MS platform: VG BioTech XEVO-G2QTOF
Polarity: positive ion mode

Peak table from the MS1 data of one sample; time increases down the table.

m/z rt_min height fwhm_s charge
574.268 4.29 3.8e2 1 -
141.959 4.29 3.1e2 2 -
470.173 4.29 2.8e2 1 -
457.116 4.29 5.6e2 1 -
441.136 4.29 5.5e2 2 -
425.161 4.29 3.1e2 2 1
339.113 4.29 4.1e2 1 -
573.265 4.29 5.8e2 2 -
175.121 4.30 3.2e2 1 -
1181.304 4.30 5.9e2 1 -
698.192 4.30 4.8e2 1 -
353.166 4.31 6.5e2 1 -
381.039 4.31 4.8e2 1 -
734.064 4.31 4.3e2 1 -
518.126 4.31 2.7e2 1 -
207.140 4.31 5.2e2 4 -
147.044 4.31 3.7e2 1 -
327.073 4.31 3.4e2 1 -
1075.150 4.31 3.2e2 1 1
372.127 4.31 4.9e2 3 -
1181.287 4.31 3.0e2 0 -
110.019 4.32 5.6e2 3 -
365.175 4.32 5.2e2 2 -
545.126 4.32 3.8e2 1 -
239.094 4.32 2.8e2 0 -
698.192 4.32 6.2e2 1 1
734.079 4.32 5.8e2 2 -
347.095 4.32 3.9e2 2 -
176.046 4.32 3.0e2 1 -
342.085 4.32 3.5e2 3 -
736.085 4.32 4.2e2 2 -
1075.162 4.32 3.3e2 1 -
705.122 4.32 3.1e2 1 -
395.005 4.32 6.3e2 3 -
545.134 4.32 3.7e2 1 -
339.107 4.32 3.4e2 2 -
679.151 4.33 6.6e2 4 -
384.121 4.33 3.2e2 0 -
326.058 4.33 3.0e2 2 -
473.203 4.33 3.0e2 1 -
229.975 4.33 5.3e2 3 -
331.121 4.33 6.7e2 3 -
734.069 4.33 5.2e2 1 -
207.136 4.33 3.7e2 1 -
209.045 4.33 2.9e2 1 -
380.054 4.33 3.8e2 2 -
154.990 4.33 2.8e2 1 -
182.986 4.34 3.3e2 2 -
163.039 4.34 3.1e2 3 -
719.119 4.34 6.2e2 2 1
436.038 4.34 4.1e2 2 -
365.172 4.34 3.6e2 1 -
518.135 4.34 3.6e2 3 -
363.070 4.34 5.8e2 1 -
383.105 4.35 4.9e2 1 -
207.139 4.35 3.3e2 1 -
734.089 4.35 2.7e2 2 -
513.099 4.35 3.9e2 1 -
331.112 4.35 3.5e2 1 -
335.153 4.35 3.1e2 1 -
279.096 4.35 2.8e2 2 -
469.128 4.35 2.8e2 1 -
341.081 4.36 6.1e2 1 -
436.023 4.36 3.8e2 1 -
649.128 4.36 4.3e2 3 -
130.968 4.36 3.6e2 1 -
158.005 4.36 3.2e2 3 -
251.186 4.37 3.2e2 1 -
513.099 4.37 2.9e2 3 -
335.163 4.37 3.1e2 1 -
545.131 4.39 2.8e2 1 -
199.988 4.39 3.0e2 1 -
513.109 4.39 3.0e2 1 -
339.112 4.39 3.0e2 2 -
251.189 4.39 2.8e2 1 -
469.181 4.39 4.3e2 2 -
679.152 4.40 2.8e2 1 -
130.967 4.40 6.1e2 1 -
383.116 4.40 2.9e2 5 -
158.002 4.40 3.9e2 3 -
112.018 4.40 3.7e2 3 -
517.126 4.41 3.0e2 1 -
171.996 4.41 3.0e2 1 -
331.124 4.42 2.7e2 1 -
182.985 4.42 3.6e2 2 -
331.121 4.43 4.0e2 1 -
158.003 4.44 3.5e2 2 -
171.995 4.44 3.0e2 1 -
182.986 4.45 3.4e2 2 -
156.966 4.45 2.8e2 1 -
209.157 4.45 4.2e2 1 -
141.959 4.45 3.3e2 4 -
559.199 4.46 5.5e2 1 -
213.038 4.46 3.2e2 1 -
576.229 4.46 2.9e2 1 -
191.146 4.46 6.2e2 1 -
209.154 4.46 5.2e2 2 -
133.102 4.47 5.0e2 2 -
317.053 4.47 4.7e2 2 -
182.083 4.47 4.6e2 1 -
175.149 4.47 3.6e2 1 -
343.120 4.47 2.9e2 1 -
182.080 4.47 5.9e2 1 -
469.195 4.47 3.9e2 1 -
597.164 4.47 3.2e2 2 -
648.131 4.48 5.4e2 2 1
171.150 4.48 3.0e2 1 -
559.202 4.48 4.1e2 1 -
182.983 4.49 3.8e2 2 -
141.957 4.49 4.3e2 1 -
199.989 4.50 3.0e2 2 -
237.115 4.50 6.5e2 1 -
171.994 4.51 2.9e2 1 -
169.981 4.51 2.9e2 1 -
209.155 4.52 5.1e2 3 -
747.323 4.52 4.0e2 2 1
191.142 4.52 3.7e2 3 -
191.146 4.52 3.2e2 1 -
199.987 4.52 2.7e2 3 -
179.106 4.52 3.1e2 2 -
279.097 4.53 3.2e2 1 -
157.999 4.53 2.8e2 1 -
541.135 4.53 3.0e2 1 -
520.203 4.53 2.8e2 1 -
141.961 4.54 2.9e2 3 -
161.096 4.54 3.2e2 2 -
340.077 4.54 3.2e2 1 -
158.004 4.55 5.1e2 1 -
182.990 4.55 3.2e2 1 -
472.158 4.55 4.2e2 2 -
648.137 4.55 3.1e2 1 -
176.111 4.55 6.6e2 2 -
141.958 4.56 3.2e2 2 -
340.083 4.56 2.8e2 1 -
171.993 4.56 2.8e2 2 -
128.950 4.56 3.7e2 3 -
182.986 4.57 3.0e2 1 -
199.989 4.57 2.8e2 1 -
165.129 4.57 3.5e2 2 -
207.139 4.58 5.0e2 2 -
648.131 4.58 3.8e2 3 -
487.127 4.59 3.1e2 1 -
182.989 4.60 3.3e2 2 -
340.081 4.60 3.0e2 1 -
543.206 4.61 3.1e2 0 -
191.140 4.61 5.0e2 1 -
578.250 4.61 3.2e2 2 1
647.134 4.61 5.8e2 2 -
335.062 4.61 5.5e2 2 -
335.058 4.62 4.0e2 1 -
317.051 4.62 4.0e2 1 -
561.215 4.62 3.1e2 1 -
169.977 4.62 2.8e2 4 -
179.108 4.63 3.2e2 1 -
416.266 4.63 3.4e2 2 -
425.126 4.63 2.8e2 1 -
141.960 4.64 3.9e2 2 -
416.260 4.64 3.7e2 1 -
648.136 4.64 3.2e2 1 1
199.994 4.64 2.9e2 1 -
409.094 4.64 2.7e2 2 -
171.150 4.64 3.5e2 1 -
171.994 4.64 3.0e2 1 -
409.165 4.64 4.5e2 2 -
335.059 4.65 3.0e2 1 -
502.172 4.66 5.8e2 2 1
207.103 4.66 3.5e2 2 1
161.099 4.66 3.5e2 1 -
171.993 4.66 2.9e2 1 -
161.095 4.66 2.9e2 1 -
207.066 4.67 6.8e2 5 -
133.106 4.67 3.2e2 1 -
113.964 4.67 2.8e2 1 -
199.988 4.68 3.5e2 2 -
437.067 4.68 3.3e2 1 -
207.104 4.68 3.4e2 1 -
128.951 4.68 2.8e2 1 -
182.986 4.68 3.8e2 1 -
112.018 4.69 4.0e2 7 -
541.193 4.69 5.5e2 2 -
466.100 4.69 3.2e2 1 -
171.149 4.69 3.4e2 2 -
159.970 4.69 2.8e2 1 -
124.112 4.70 3.2e2 1 -
559.204 4.70 4.6e2 2 -
189.127 4.71 3.0e2 2 -
647.128 4.71 6.0e2 1 -
128.950 4.73 3.5e2 2 -
647.116 4.73 3.7e2 1 -
182.983 4.74 3.0e2 0 -
112.018 4.75 4.8e2 1 -
159.965 4.75 2.9e2 1 -
175.123 4.75 2.8e2 1 -
575.174 4.75 3.4e2 1 -
207.068 4.75 5.4e2 1 -
205.123 4.76 5.9e2 2 -
158.003 4.76 5.7e2 2 -
182.985 4.76 3.9e2 2 -
205.125 4.77 5.2e2 1 -
236.171 4.77 3.1e2 1 -
207.066 4.77 4.5e2 6 -
158.005 4.77 3.6e2 2 -
154.991 4.77 3.1e2 1 -
236.168 4.78 3.2e2 1 -
159.963 4.78 2.9e2 1 -
199.987 4.78 3.2e2 2 -
113.966 4.79 2.9e2 1 -
171.993 4.79 3.6e2 1 -
141.960 4.80 3.6e2 5 -
169.980 4.81 3.2e2 1 -
182.990 4.81 2.8e2 2 -
199.989 4.82 3.2e2 4 -
113.964 4.82 3.0e2 2 -
154.990 4.83 3.1e2 2 -
647.129 4.84 4.3e2 1 -
339.112 4.85 2.9e2 1 -
171.993 4.86 3.1e2 1 -
158.005 4.86 3.8e2 2 -
141.959 4.86 3.6e2 3 -
236.169 4.86 3.8e2 3 -
130.967 4.86 6.6e2 4 -
163.111 4.86 2.8e2 2 -
154.991 4.87 2.9e2 3 -
182.987 4.87 3.2e2 4 -
112.019 4.87 6.8e2 0 -
603.283 4.88 3.2e2 1 -
191.142 4.89 3.1e2 2 -
199.990 4.89 3.0e2 1 -
158.003 4.89 3.6e2 3 -
141.957 4.89 3.6e2 1 -
209.155 4.89 2.8e2 2 -
603.281 4.89 3.9e2 2 -
179.107 4.89 3.6e2 1 -
603.288 4.90 3.4e2 2 -
128.951 4.90 3.2e2 3 -
141.959 4.92 4.5e2 3 -
182.988 4.92 3.5e2 1 -
307.263 4.93 3.4e2 3 -
127.039 4.93 2.9e2 2 -
647.137 4.93 2.8e2 2 -
809.323 4.93 4.0e2 1 -
169.979 4.93 3.3e2 1 -
231.052 4.93 3.1e2 1 -
236.169 4.94 3.6e2 3 -
747.323 4.94 3.5e2 1 -
370.121 4.94 6.2e2 1 -
649.284 4.94 3.9e2 2 -
113.964 4.94 3.7e2 3 -
809.330 4.94 4.1e2 2 1
169.975 4.94 2.8e2 2 -
335.063 4.94 5.0e2 2 -
154.989 4.94 3.0e2 2 -
809.317 4.95 3.7e2 1 -
317.050 4.95 3.4e2 2 -
199.989 4.95 3.7e2 1 -
370.126 4.95 4.5e2 1 -
191.143 4.96 5.4e2 3 -
209.155 4.96 5.1e2 2 -
457.203 4.96 4.5e2 2 -
335.060 4.97 3.9e2 1 -
159.968 4.97 2.8e2 1 -
647.134 4.98 4.1e2 1 -
182.984 4.99 3.8e2 1 -
335.062 4.99 3.2e2 2 -
577.375 4.99 3.0e2 1 -
202.129 4.99 6.6e2 1 -
199.986 5.00 3.1e2 2 -
141.959 5.01 4.0e2 1 -
647.119 5.01 3.3e2 2 -
171.146 5.01 3.8e2 1 -
159.964 5.01 3.0e2 2 -
457.201 5.02 3.3e2 0 -
421.186 5.03 4.1e2 3 1
192.147 5.04 4.7e2 1 -
133.102 5.04 6.5e2 1 -
229.143 5.04 2.9e2 2 -
207.160 5.04 6.1e2 2 -
209.155 5.04 4.6e2 2 -
335.067 5.04 2.8e2 1 -
458.207 5.05 3.5e2 1 -
154.989 5.05 2.8e2 2 -
171.997 5.05 3.2e2 1 -
184.985 5.06 3.3e2 3 -
133.100 5.06 3.5e2 1 -
209.153 5.06 3.4e2 1 -
171.994 5.07 3.0e2 4 -
495.165 5.07 2.8e2 1 -
182.986 5.07 4.3e2 2 -
169.978 5.08 3.2e2 2 -
176.972 5.09 2.8e2 1 -
113.964 5.09 2.8e2 4 -
225.149 5.10 5.8e2 2 -
154.989 5.10 2.9e2 1 -
159.965 5.10 3.3e2 3 -
635.280 5.10 3.1e2 0 -
207.137 5.10 3.7e2 1 -
191.146 5.10 3.0e2 1 -
647.127 5.10 3.0e2 4 -
573.270 5.11 4.8e2 2 1
635.277 5.11 6.6e2 2 1
154.991 5.11 2.7e2 3 -
335.063 5.14 3.6e2 1 -
112.014 5.14 3.6e2 3 -
355.118 5.16 3.0e2 2 -
325.108 5.16 6.0e2 3 -
158.001 5.16 3.6e2 1 -
337.106 5.16 3.0e2 1 -
171.152 5.17 5.6e2 2 -
182.986 5.17 5.4e2 1 -
335.061 5.18 3.0e2 1 -
184.987 5.18 3.0e2 2 -
199.989 5.19 3.6e2 1 -
137.987 5.19 2.9e2 2 -
128.950 5.21 4.3e2 2 -
207.067 5.21 3.1e2 1 1
175.151 5.21 2.8e2 1 -
141.959 5.23 5.1e2 5 -
137.987 5.24 2.8e2 2 -
158.003 5.25 5.4e2 1 -
199.989 5.25 3.4e2 2 -
279.100 5.25 2.7e2 0 -
141.962 5.25 4.1e2 1 -
171.148 5.26 3.1e2 1 -
336.106 5.26 6.1e2 1 -
141.958 5.26 4.0e2 3 -
171.993 5.26 2.7e2 1 -
336.106 5.27 5.6e2 1 -
154.990 5.27 3.6e2 2 -
323.261 5.28 3.5e2 1 -
336.112 5.28 5.0e2 1 -
543.209 5.28 3.6e2 1 -
141.959 5.29 4.5e2 4 -
238.111 5.29 3.0e2 1 -
138.127 5.29 3.8e2 2 -
503.321 5.30 3.4e2 1 -
184.988 5.30 3.0e2 0 -
252.108 5.30 4.5e2 1 -
138.130 5.30 4.8e2 1 -
451.076 5.30 4.2e2 1 -
202.128 5.31 4.2e2 2 -
575.179 5.31 3.1e2 3 -
503.317 5.31 3.1e2 1 -
158.005 5.31 3.0e2 1 -
218.105 5.32 3.8e2 1 -
207.065 5.32 2.8e2 2 -
252.113 5.32 4.5e2 2 -
113.964 5.32 3.6e2 1 -
207.068 5.33 3.1e2 1 -
159.965 5.33 2.9e2 1 -
137.987 5.34 3.0e2 1 -
171.152 5.34 3.1e2 2 -
182.984 5.35 4.3e2 2 -
207.067 5.35 3.3e2 0 -
141.962 5.35 3.8e2 2 -
191.144 5.35 5.0e2 1 -
543.210 5.36 3.9e2 2 -
169.977 5.36 2.8e2 1 -
184.985 5.36 2.7e2 1 -
110.522 5.36 2.8e2 1 -
159.965 5.36 3.2e2 2 -
184.986 5.37 2.8e2 1 -
158.003 5.37 4.5e2 6 -
154.987 5.38 3.4e2 1 -
279.092 5.38 3.2e2 1 -
279.097 5.39 2.8e2 1 -
186.953 5.39 6.3e2 1 -
182.982 5.39 3.7e2 1 -
323.261 5.40 4.0e2 2 -
171.992 5.40 4.0e2 1 -
184.986 5.40 3.3e2 1 -
169.975 5.40 3.5e2 3 -
182.986 5.40 4.1e2 1 -
503.320 5.41 4.7e2 3 -
112.018 5.41 6.5e2 2 -
199.985 5.42 2.8e2 1 -
544.209 5.42 4.1e2 1 -
182.989 5.42 2.9e2 0 -
199.989 5.42 3.8e2 3 -
171.993 5.42 3.9e2 1 -
335.060 5.43 4.6e2 1 -
182.984 5.43 4.4e2 1 -
544.218 5.43 2.9e2 1 -
209.156 5.44 3.6e2 1 -
366.042 5.44 4.1e2 1 -
229.975 5.45 3.0e2 2 -
163.111 5.45 6.1e2 2 -
207.103 5.46 4.3e2 1 1
199.986 5.46 3.1e2 2 -
395.044 5.46 3.4e2 1 -
526.195 5.46 5.4e2 1 -
581.170 5.46 4.4e2 1 -
141.959 5.47 4.8e2 4 -
113.963 5.47 4.3e2 2 -
192.149 5.47 3.8e2 1 -
169.978 5.47 2.9e2 2 -
192.146 5.47 3.8e2 1 -
154.992 5.47 3.1e2 2 -
335.061 5.48 3.1e2 2 -
560.237 5.48 4.7e2 2 -
596.120 5.48 5.9e2 2 -
